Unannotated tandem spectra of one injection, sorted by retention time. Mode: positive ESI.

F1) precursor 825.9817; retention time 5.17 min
125.101 672
202.113 672
209.125 688
268.050 737
405.125 786
407.226 655
421.240 868
489.104 753
574.965 655
676.908 802
681.586 655
746.783 999
761.379 655
778.275 819
782.623 835
823.301 884
823.450 672
823.485 786

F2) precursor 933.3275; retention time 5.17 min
184.063 255
243.170 319
427.192 283
608.352 312
712.250 369
749.199 319
773.652 347
774.078 326
806.084 269
819.924 283
822.724 397
851.896 333
852.192 276
864.208 326
888.479 283
930.451 283
930.518 269
933.326 999

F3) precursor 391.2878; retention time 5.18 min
136.127 505
139.035 547
149.024 999
163.153 421
167.032 526
169.946 463
220.145 452
266.082 431
279.156 620
280.161 410
281.768 442
293.200 431
308.025 536
344.005 484
353.276 526
355.074 431
369.134 494
388.135 473

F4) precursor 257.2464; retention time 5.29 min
93.060 359
105.068 376
108.099 179
112.984 162
121.100 188
152.067 435
159.101 333
175.029 128
177.039 282
197.044 393
198.957 359
221.191 376
230.253 51
239.204 333
255.150 435
255.239 273
257.246 999

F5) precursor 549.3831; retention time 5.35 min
168.114 548
200.938 432
227.135 452
247.719 509
250.196 404
255.172 394
261.039 442
317.234 394
337.098 490
491.268 432
509.995 509
526.487 999
526.992 500
528.500 442
534.290 394
538.499 490
546.336 394
547.366 913

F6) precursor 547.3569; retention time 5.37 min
112.991 565
137.076 683
187.130 592
188.103 565
223.101 670
279.888 539
393.319 657
395.315 618
405.217 592
413.281 579
414.297 618
429.692 815
487.302 631
509.029 815
526.498 749
545.262 868
545.337 999
547.352 973

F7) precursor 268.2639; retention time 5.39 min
98.982 111
108.088 68
109.100 72
115.972 79
123.110 85
154.056 89
165.859 55
201.073 92
207.992 76
217.193 100
223.143 105
227.086 205
233.067 85
245.038 81
247.102 102
254.753 76
266.140 85
268.260 999

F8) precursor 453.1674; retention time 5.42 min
211.100 122
227.153 122
239.121 108
250.149 89
270.086 139
275.081 110
293.186 99
309.245 87
332.916 85
341.234 99
367.160 94
384.899 108
391.203 120
413.285 181
415.399 87
433.216 113
451.262 110
453.165 999

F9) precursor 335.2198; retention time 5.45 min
184.055 162
188.827 162
213.964 23
219.209 204
226.075 153
240.190 153
244.911 143
261.177 204
273.841 180
276.932 171
300.189 148
315.259 171
319.197 148
325.119 171
330.755 46
333.163 282
335.219 999

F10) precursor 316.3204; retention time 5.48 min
104.974 161
106.074 181
110.063 151
124.148 161
171.113 186
195.144 231
207.095 166
216.967 181
226.937 216
265.958 191
275.123 130
279.238 186
283.297 211
290.952 161
292.131 221
296.021 266
314.316 110
316.321 999

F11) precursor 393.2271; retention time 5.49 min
109.038 446
113.136 419
167.029 392
191.067 446
218.085 446
255.862 384
271.170 375
279.169 526
314.168 375
326.987 428
344.079 562
356.335 482
375.215 464
391.175 446
391.210 999
391.238 446
391.285 419
391.290 375

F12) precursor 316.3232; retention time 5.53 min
146.037 886
173.066 863
177.121 658
191.109 977
223.063 909
228.099 454
278.219 999
281.191 590
314.330 545
314.793 886

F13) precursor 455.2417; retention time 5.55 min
112.104 150
131.005 141
141.061 144
141.148 131
143.106 150
151.109 147
155.100 138
181.092 157
213.162 144
307.153 135
313.220 166
320.222 147
338.209 192
350.980 173
371.175 141
406.697 173
413.258 157
455.240 999

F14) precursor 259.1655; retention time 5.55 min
107.046 316
123.117 132
135.119 338
173.986 426
183.004 250
220.027 360
226.138 301
236.103 301
240.163 330
244.861 125
257.092 345
257.153 257
257.247 786
259.169 999

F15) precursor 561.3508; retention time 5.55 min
145.105 862
217.087 725
259.129 752
259.161 684
263.159 712
289.098 794
306.181 684
311.184 780
347.729 972
363.209 698
381.203 835
472.320 725
491.294 684
505.328 835
506.267 684
513.832 752
554.310 698
559.320 999

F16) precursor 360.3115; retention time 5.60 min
118.970 210
137.130 166
218.074 195
226.964 229
255.235 224
255.271 205
256.235 224
277.174 214
315.231 180
319.161 239
322.069 190
329.096 253
333.657 273
339.407 180
342.995 200
343.212 171
345.243 210
360.310 999

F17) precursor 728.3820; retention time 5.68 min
109.965 235
146.073 323
208.961 264
234.732 241
305.119 282
337.104 999
370.190 323
401.181 329
407.214 300
426.078 259
445.137 276
487.034 329
549.215 264
560.173 264
569.457 288
595.560 264
685.473 241
726.410 247

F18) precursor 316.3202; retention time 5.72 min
93.070 84
119.955 102
130.075 79
149.061 86
167.972 82
188.783 73
205.845 71
209.102 84
235.000 69
281.244 58
283.341 104
287.152 127
295.067 81
296.300 155
297.300 71
299.176 54
314.281 96
316.322 999

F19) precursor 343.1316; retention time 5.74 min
138.140 247
153.094 121
159.121 145
162.024 107
198.901 201
210.211 131
213.159 187
229.068 173
253.988 191
265.132 219
270.132 210
285.179 177
300.174 191
301.138 290
340.255 173
341.063 107
341.206 131
343.131 999

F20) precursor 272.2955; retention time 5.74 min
140.115 912
140.910 826
152.018 977
160.130 912
185.964 717
217.190 326
229.214 999
253.915 803

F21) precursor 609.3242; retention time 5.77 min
150.012 648
233.286 675
253.107 594
262.188 621
281.134 675
323.163 742
345.121 594
345.243 554
368.802 594
402.733 661
406.147 554
459.886 567
481.075 554
517.139 580
518.829 594
519.119 567
524.688 567
609.322 999

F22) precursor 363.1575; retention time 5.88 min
156.893 206
176.989 32
226.952 232
227.168 361
231.097 174
232.075 232
237.159 219
239.131 180
250.083 264
261.216 239
292.860 264
302.151 213
305.210 290
323.177 103
323.245 374
361.151 239
361.235 690
363.158 999

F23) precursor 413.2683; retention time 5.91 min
135.079 752
154.949 469
191.147 555
193.978 481
235.226 481
243.083 530
254.111 604
259.085 481
279.249 555
312.294 542
313.206 530
323.220 481
333.036 493
366.196 493
370.386 542
410.377 542
410.966 580
411.354 999

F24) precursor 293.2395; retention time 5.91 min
100.076 250
103.040 237
109.063 333
121.107 230
133.916 230
142.130 384
160.131 999
161.131 230
177.105 320
191.081 173
216.176 224
247.099 301
253.148 391
265.103 269
267.272 340
271.190 224
291.139 179
291.182 288

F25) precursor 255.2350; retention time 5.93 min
87.958 683
128.983 736
130.994 666
139.110 719
157.119 491
168.032 999
172.182 631
189.961 754
190.861 754
191.109 526
193.989 648
195.005 561
195.033 614
198.149 683
202.014 683
219.209 579
237.217 789
253.183 648

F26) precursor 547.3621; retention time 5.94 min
116.962 276
150.969 305
193.122 305
194.052 283
265.151 290
279.159 319
296.330 383
323.216 326
385.809 290
451.225 283
460.184 376
460.291 383
470.980 298
487.789 333
510.499 439
526.490 333
545.349 553
547.358 999

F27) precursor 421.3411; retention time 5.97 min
102.009 97
161.811 62
262.220 67
296.299 128
298.244 72
318.276 67
326.977 58
336.167 88
340.258 62
354.130 97
357.034 76
361.701 63
387.786 58
393.205 63
411.281 72
419.110 72
419.262 77
421.342 999

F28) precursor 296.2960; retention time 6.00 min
97.877 223
146.008 189
150.144 218
161.133 204
173.149 238
177.086 165
193.125 223
210.996 213
211.095 242
212.906 199
223.253 228
244.945 170
257.244 461
271.121 112
274.955 155
281.214 141
294.230 145
296.297 999

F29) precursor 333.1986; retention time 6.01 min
131.005 260
137.062 240
165.995 240
189.114 188
223.071 266
266.050 149
287.011 188
289.159 337
293.179 285
295.210 188
295.251 227
302.123 240
304.202 272
306.128 363
310.132 221
331.186 999
331.344 272
333.201 513

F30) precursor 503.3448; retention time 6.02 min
123.075 691
154.096 676
215.104 645
221.792 814
240.123 907
241.067 661
260.149 645
317.681 983
341.151 584
345.169 645
409.865 999
417.089 768
454.766 584
457.750 584
465.146 584
468.388 615
501.275 615
501.332 845

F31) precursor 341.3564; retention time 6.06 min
135.077 444
163.074 544
174.012 433
185.896 455
201.963 389
220.130 666
235.205 511
239.257 344
263.986 500
296.292 999
297.132 533
299.121 511
303.152 422
321.173 366
322.237 477
322.316 355
327.071 422
338.843 389

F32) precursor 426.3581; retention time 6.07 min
113.056 401
134.043 346
142.008 330
146.116 354
163.123 346
170.993 354
183.136 268
203.922 291
234.068 346
279.222 307
292.196 385
297.163 268
307.263 999
335.156 417
340.225 322
341.353 315
419.286 338
426.357 976

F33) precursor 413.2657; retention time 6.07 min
198.054 269
201.158 298
219.867 269
223.134 432
245.144 361
295.180 298
352.241 298
353.153 283
371.172 319
375.146 333
376.180 276
402.214 425
410.220 432
410.260 340
410.393 276
411.200 319
411.357 276
413.269 999

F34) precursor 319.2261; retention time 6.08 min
91.101 200
125.099 739
155.058 999
179.092 759
210.078 439
217.194 839
239.121 659
245.070 859
291.081 839
299.252 739
299.276 519
301.207 360
303.197 639
305.227 779
308.763 519
309.074 539
309.193 360
317.110 400

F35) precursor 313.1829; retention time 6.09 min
105.071 596
130.998 272
142.010 373
142.975 454
155.108 494
185.099 454
195.141 363
271.131 394
279.232 394
294.073 484
294.234 141
295.214 666
297.067 50
298.310 434
306.118 242
311.155 525
311.195 404
313.184 999

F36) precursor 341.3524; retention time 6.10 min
95.085 545
103.848 252
132.167 303
189.895 464
214.894 50
217.149 515
240.228 293
260.072 484
260.965 596
282.290 333
292.897 131
296.294 747
299.156 293
305.095 383
336.298 444
339.176 434
339.224 404
341.353 999

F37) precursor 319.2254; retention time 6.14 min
114.138 245
142.119 197
198.063 245
215.107 221
219.761 209
242.912 239
268.783 108
294.097 359
301.210 275
301.328 66
302.204 287
307.936 30
316.972 239
317.081 197
317.128 269
317.205 287
319.228 999

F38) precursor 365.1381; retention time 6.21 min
158.966 76
181.103 34
193.986 81
207.258 18
217.134 70
228.932 31
260.852 58
271.138 99
288.990 77
296.217 36
301.211 61
319.983 52
334.374 40
341.235 49
359.004 104
361.058 23
363.160 50
365.136 999

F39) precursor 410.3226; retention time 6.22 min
132.098 205
161.136 278
176.029 294
245.116 161
247.224 166
267.926 194
270.977 228
281.952 278
290.291 289
299.225 216
323.231 244
341.246 189
366.204 222
371.164 300
380.158 216
388.994 194
393.316 172
410.326 999

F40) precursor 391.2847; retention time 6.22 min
113.128 415
132.104 811
149.027 415
149.088 452
167.034 895
186.015 481
205.129 471
256.235 443
265.248 434
283.267 999
308.141 509
314.154 462
367.950 462
370.953 490
373.152 424
388.340 877
389.104 424
389.350 839

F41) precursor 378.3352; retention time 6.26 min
170.915 586
175.978 422
233.207 321
238.134 330
241.160 247
247.127 321
250.007 532
271.997 330
331.197 284
336.104 302
336.166 257
337.039 999
337.924 266
339.048 385
339.150 477
342.317 284
361.243 330
378.336 742

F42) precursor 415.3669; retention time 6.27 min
97.108 367
149.027 375
196.090 336
200.149 398
278.939 421
279.312 375
282.254 367
295.265 945
296.265 351
319.193 359
344.851 328
354.268 312
383.012 414
383.245 398
397.308 312
412.739 351
413.265 999
413.317 406

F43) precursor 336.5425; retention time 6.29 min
101.120 615
137.018 292
147.897 92
206.034 922
245.219 461
263.110 860
293.933 77
295.224 461
306.309 307
313.075 692
317.046 799
317.088 246
318.057 999
320.154 799
320.197 615
326.060 538
334.203 676

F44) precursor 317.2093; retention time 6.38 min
134.100 222
140.181 157
172.103 164
179.076 86
181.068 147
251.858 137
260.085 137
278.222 123
281.298 89
282.323 164
283.066 65
300.910 89
305.147 116
307.261 116
313.001 65
315.103 137
315.223 280
317.207 999

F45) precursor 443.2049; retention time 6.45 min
102.045 111
189.092 141
203.105 132
231.060 123
237.153 111
275.203 102
302.009 111
316.352 114
353.280 105
365.146 123
387.139 108
398.169 120
410.389 132
425.334 132
427.372 114
440.142 102
441.274 138
443.205 999

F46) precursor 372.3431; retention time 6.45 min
138.084 61
217.114 84
241.045 88
265.248 55
281.244 61
283.170 63
283.263 211
284.267 190
299.266 67
302.120 75
318.287 55
319.303 59
327.211 57
331.146 60
335.018 57
370.339 81
370.350 72
372.345 999

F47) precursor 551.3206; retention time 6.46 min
133.084 915
155.100 999
206.774 599
246.142 599
265.161 568
274.754 547
309.168 768
336.937 694
343.105 536
422.654 683
433.098 579
440.677 558
460.688 736
529.490 641
535.319 579
537.746 736
541.430 631
547.076 715

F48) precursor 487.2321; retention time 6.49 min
133.086 64
135.010 74
173.079 96
177.108 73
263.996 62
283.271 74
306.376 78
322.173 65
365.141 75
366.149 95
383.151 65
406.163 69
424.183 100
425.117 69
444.192 68
483.299 72
484.306 88
487.232 999

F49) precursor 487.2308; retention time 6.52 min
137.062 320
152.932 313
164.090 340
168.982 306
222.976 768
235.855 435
245.160 313
301.159 313
365.146 612
395.284 292
407.335 353
424.183 442
431.092 299
441.354 428
449.802 320
463.272 299
485.287 340
487.231 999

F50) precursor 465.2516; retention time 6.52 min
130.998 242
134.978 263
140.917 236
145.005 295
145.103 236
248.979 247
267.265 317
340.688 231
360.703 258
365.146 231
366.147 252
382.117 236
383.160 269
385.291 999
386.303 349
399.133 258
425.733 242
442.188 231

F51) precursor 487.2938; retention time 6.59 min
111.112 282
196.888 259
214.223 347
239.147 311
258.998 323
263.198 288
363.312 229
372.910 229
405.241 259
407.339 699
409.339 229
419.233 259
429.115 229
444.747 335
444.907 247
467.247 259
485.288 999
485.786 306

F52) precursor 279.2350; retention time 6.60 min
140.075 158
141.085 286
149.022 999
179.100 222
189.043 280
205.084 310
220.934 205
229.095 234
236.057 263
237.153 269
261.219 187
263.069 222
263.130 345
263.256 286
273.940 298
277.075 275
277.111 321
277.178 199

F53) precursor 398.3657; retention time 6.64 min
104.057 330
108.997 281
135.079 243
198.991 221
272.305 189
309.288 194
310.282 292
329.240 319
332.002 265
346.676 265
348.653 410
360.079 189
370.229 243
379.204 227
382.245 292
382.315 275
392.834 194
398.361 999

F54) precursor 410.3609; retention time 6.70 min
132.105 789
156.148 946
217.117 631
221.132 666
229.215 859
239.247 719
260.981 666
309.273 701
322.930 719
324.986 999
339.073 946
339.202 719
341.268 701
349.323 719
371.282 683
372.169 859
391.175 911
407.327 754

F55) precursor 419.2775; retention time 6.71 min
127.036 73
245.746 73
258.297 79
261.158 72
283.264 52
284.259 68
295.204 52
298.224 64
307.229 64
307.893 49
313.928 57
334.050 52
376.303 53
380.744 81
381.273 54
388.193 50
417.372 210
419.276 999

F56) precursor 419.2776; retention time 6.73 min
116.852 57
132.987 47
221.120 54
227.060 48
277.177 49
283.274 49
284.239 55
303.030 48
311.297 69
312.293 50
362.879 53
380.155 53
380.237 98
389.265 51
392.219 72
416.371 245
417.370 159
419.277 999

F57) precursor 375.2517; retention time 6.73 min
129.058 81
140.138 55
145.811 67
147.109 62
185.129 60
239.091 87
283.274 71
288.165 41
320.307 29
332.346 62
336.229 75
347.183 68
373.183 29
373.214 57
373.245 68
373.283 41
373.354 159
375.250 999

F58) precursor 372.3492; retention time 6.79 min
133.086 298
135.003 379
159.114 282
165.157 330
188.116 483
268.264 387
269.263 370
284.269 298
310.321 306
311.300 322
312.161 266
328.176 322
330.213 306
330.249 298
340.677 290
345.225 258
355.070 354
372.346 999

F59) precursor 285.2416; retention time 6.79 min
91.031 933
100.964 737
103.077 999
125.092 819
129.047 688
131.101 524
139.108 835
144.107 885
161.073 835
173.144 721
179.110 721
195.016 737
242.162 688
247.246 688
248.107 754
248.248 590
268.268 606
283.264 671

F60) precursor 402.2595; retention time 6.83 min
162.983 79
176.076 86
186.075 99
242.878 103
283.263 208
308.986 86
340.298 101
363.190 116
363.865 86
387.233 94
394.765 103
399.308 242
399.351 84
399.675 88
400.265 90
400.313 159
400.360 101
402.258 999

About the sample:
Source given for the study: Homo sapiens
Instrument: maXis
Preparation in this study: Moist swabs (50% ethanol), extracted in ethanol-water (1:1); reverse-phase C18 LC, ESI positive, Bruker maXis Impact MS/MS.
Study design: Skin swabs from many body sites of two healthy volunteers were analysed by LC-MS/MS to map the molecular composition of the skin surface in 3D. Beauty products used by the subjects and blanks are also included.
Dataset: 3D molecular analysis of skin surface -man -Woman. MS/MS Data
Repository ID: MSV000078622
